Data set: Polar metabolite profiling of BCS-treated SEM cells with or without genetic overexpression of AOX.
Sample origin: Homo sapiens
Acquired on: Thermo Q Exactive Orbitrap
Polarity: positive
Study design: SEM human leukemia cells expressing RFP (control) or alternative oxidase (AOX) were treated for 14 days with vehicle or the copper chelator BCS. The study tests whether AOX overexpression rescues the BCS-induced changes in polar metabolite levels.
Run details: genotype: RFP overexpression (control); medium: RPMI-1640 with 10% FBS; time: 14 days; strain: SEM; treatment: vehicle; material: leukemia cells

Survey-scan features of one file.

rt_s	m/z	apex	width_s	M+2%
165	86.060	1.1e5	93	-
165	164.143	7.0e4	94	-
165	219.122	5.5e4	23	-
165	194.080	5.3e4	18	-
165	95.060	5.2e4	11	-
165	115.050	4.3e4	36	-
165	207.017	4.2e4	24	-
167	202.143	1.2e5	42	-
167	284.933	9.7e4	47	-
167	294.053	5.4e4	11	-
167	285.205	4.5e4	38	-
169	130.086	3.8e5	21	-
169	157.169	2.1e5	62	-
169	568.988	1.7e5	23	-
169	721.500	1.2e5	106	-
169	300.142	5.8e4	20	-
169	283.091	4.4e4	6	-
169	155.117	4.4e4	14	-
169	207.158	4.4e4	29	-
169	506.255	4.1e4	33	-
169	131.118	4.1e4	32	-
170	268.959	4.1e5	44	-
170	366.073	3.5e5	32	-
170	206.138	1.3e5	29	-
170	131.081	1.0e5	15	-
170	299.085	9.4e4	15	-
170	433.028	6.1e4	15	-
170	171.076	5.5e4	18	-
170	151.111	5.3e4	54	-
170	157.097	5.3e4	45	-
170	448.991	4.9e4	9	-
170	256.081	4.5e4	6	-
172	206.066	5.6e4	15	-
172	347.079	4.8e4	11	-
172	321.067	4.2e4	9	-
173	298.095	5.1e5	14	-
173	296.097	3.2e5	15	-
173	197.044	1.5e5	20	-
173	230.149	7.1e4	23	-
175	265.070	3.0e5	11	-
175	96.044	1.5e5	11	-
175	202.107	1.4e5	24	-
176	202.180	2.9e5	23	-
176	208.154	2.5e5	17	-
176	213.087	1.2e5	15	-
176	190.097	1.0e5	23	-
176	132.065	6.9e4	20	-
176	537.019	5.5e4	41	-
176	72.044	5.3e4	12	-
176	227.211	4.7e4	41	-
176	99.055	4.1e4	26	-
178	201.087	6.6e5	9	-
178	118.050	1.4e5	12	-
178	128.051	1.1e5	9	-
178	270.102	8.1e4	78	-
178	113.071	7.8e4	11	-
178	175.096	7.6e4	23	-
178	174.076	7.3e4	20	-
178	89.071	6.7e4	8	-
178	140.107	5.5e4	32	-
178	297.152	5.0e4	18	-
178	217.092	4.8e4	12	-
178	326.252	4.8e4	57	-
178	169.122	4.3e4	21	-
178	240.151	4.3e4	27	-
178	280.161	4.3e4	35	-
179	256.092	3.7e5	17	-
179	142.086	2.3e5	21	-
179	355.061	2.3e5	15	-
179	159.112	1.8e5	17	-
179	355.979	6.2e4	21	-
181	134.081	9.0e4	14	-
181	278.073	7.1e4	17	-
181	184.096	4.9e4	36	-
181	434.332	4.8e4	39	-
181	210.112	4.1e4	17	-
182	158.117	6.8e5	14	-
182	83.060	5.7e5	15	-
182	248.077	3.7e5	15	-
182	233.914	1.7e5	14	-
182	207.123	7.0e4	62	-
182	180.065	5.4e4	17	-
182	214.107	4.6e4	26	-
182	370.043	4.4e4	35	-
182	293.173	4.0e4	29	-
184	235.912	1.5e5	14	-
184	103.955	9.7e4	23	-
184	90.055	8.6e4	17	-
184	271.091	7.7e4	17	-
185	761.983	1.2e5	29	-
185	200.055	1.1e5	17	-
185	215.102	8.6e4	44	-
185	504.886	7.2e4	18	-
185	353.934	4.9e4	14	-
187	475.072	1.5e5	20	-
187	144.065	6.0e4	66	-
187	225.123	5.3e4	48	-
188	288.190	2.8e5	18	-
188	138.055	8.1e4	41	-
188	235.059	7.8e4	9	-
188	169.133	6.4e4	20	-
188	204.086	5.5e4	27	-
188	693.985	5.4e4	17	-
190	232.117	2.6e5	20	-
190	167.092	2.2e5	14	-
190	203.175	1.7e5	36	-
190	455.176	1.5e5	40	-
190	216.049	7.2e4	12	-
190	97.039	7.0e4	12	-
190	218.080	6.2e4	18	-
190	216.159	5.2e4	23	-
190	159.076	4.1e4	33	-
191	156.065	2.0e5	45	-
191	170.092	1.6e5	17	-
191	125.096	9.9e4	35	-
191	253.081	6.8e4	14	-
191	192.086	6.1e4	11	-
193	246.169	5.2e5	23	-
193	136.087	1.3e5	21	-
193	120.065	1.3e5	42	-
193	263.095	7.5e4	16	-
193	399.062	6.6e4	26	-
193	171.101	4.8e4	33	-
193	182.081	4.3e4	51	-
194	188.128	4.5e5	32	-
194	194.117	1.7e5	97	-
194	97.076	9.4e4	12	-
194	245.148	7.7e4	34	-
194	141.065	7.7e4	66	-
194	200.091	6.8e4	24	-
194	142.061	6.1e4	8	-
194	164.066	5.2e4	72	-
194	174.148	5.1e4	28	-
194	218.102	4.8e4	14	-
194	450.114	4.6e4	20	-
194	297.106	4.5e4	15	-
196	498.878	6.2e5	27	25
196	142.122	3.8e5	32	-
196	313.101	2.4e5	16	-
196	124.112	1.6e5	35	-
196	942.811	1.1e5	19	57
196	188.091	9.6e4	24	-
196	472.913	9.4e4	21	-
196	631.023	8.1e4	14	-
196	286.127	6.9e4	14	-
196	135.080	6.7e4	36	-
196	215.138	6.1e4	34	-
196	270.115	5.9e4	51	-
196	932.826	5.8e4	10	-
196	232.081	5.5e4	16	-
197	247.166	2.9e5	96	-
197	662.016	1.7e5	24	-
197	250.093	1.3e5	15	-
197	290.122	7.2e4	24	-
197	140.070	5.4e4	56	-
197	594.039	5.0e4	13	-
199	240.086	4.1e5	19	-
199	243.111	2.2e5	9	-
199	253.127	1.7e5	42	-
199	132.102	1.1e5	89	-
199	148.096	1.0e5	21	-
199	913.842	9.7e4	24	-
199	926.817	9.6e4	24	-
199	242.222	6.9e4	36	-
199	722.503	6.0e4	115	-
199	192.123	5.4e4	21	-
199	928.815	5.2e4	10	-
199	162.076	5.0e4	13	-
202	270.154	1.4e5	39	-
202	126.055	1.1e5	15	-
202	259.128	1.0e5	18	-
202	343.003	9.1e4	22	-
202	97.652	9.0e4	9	-
202	600.057	8.9e4	25	-
202	325.101	8.5e4	28	-
202	344.205	7.2e4	73	-
202	403.302	6.9e4	97	-
202	187.071	6.2e4	13	-
202	121.076	5.9e4	21	-
202	229.118	4.6e4	13	-
202	238.089	4.6e4	42	-
203	896.840	1.1e5	19	-
203	900.851	1.1e5	18	-
203	239.175	7.4e4	18	-
203	186.076	7.1e4	99	-
203	272.060	6.9e4	12	-
203	537.165	6.3e4	65	-
203	297.133	6.2e4	128	-
203	124.075	5.3e4	37	-
205	147.076	1.2e5	18	-
205	311.184	5.8e4	21	-
205	279.092	5.7e4	16	-
205	165.113	4.7e4	6	-
205	283.077	4.1e4	51	-
206	599.054	3.0e5	25	-
206	329.096	1.0e5	19	-
206	386.237	1.0e5	32	-
206	287.170	9.5e4	24	-
206	158.190	8.7e4	13	-
206	289.078	8.2e4	16	-
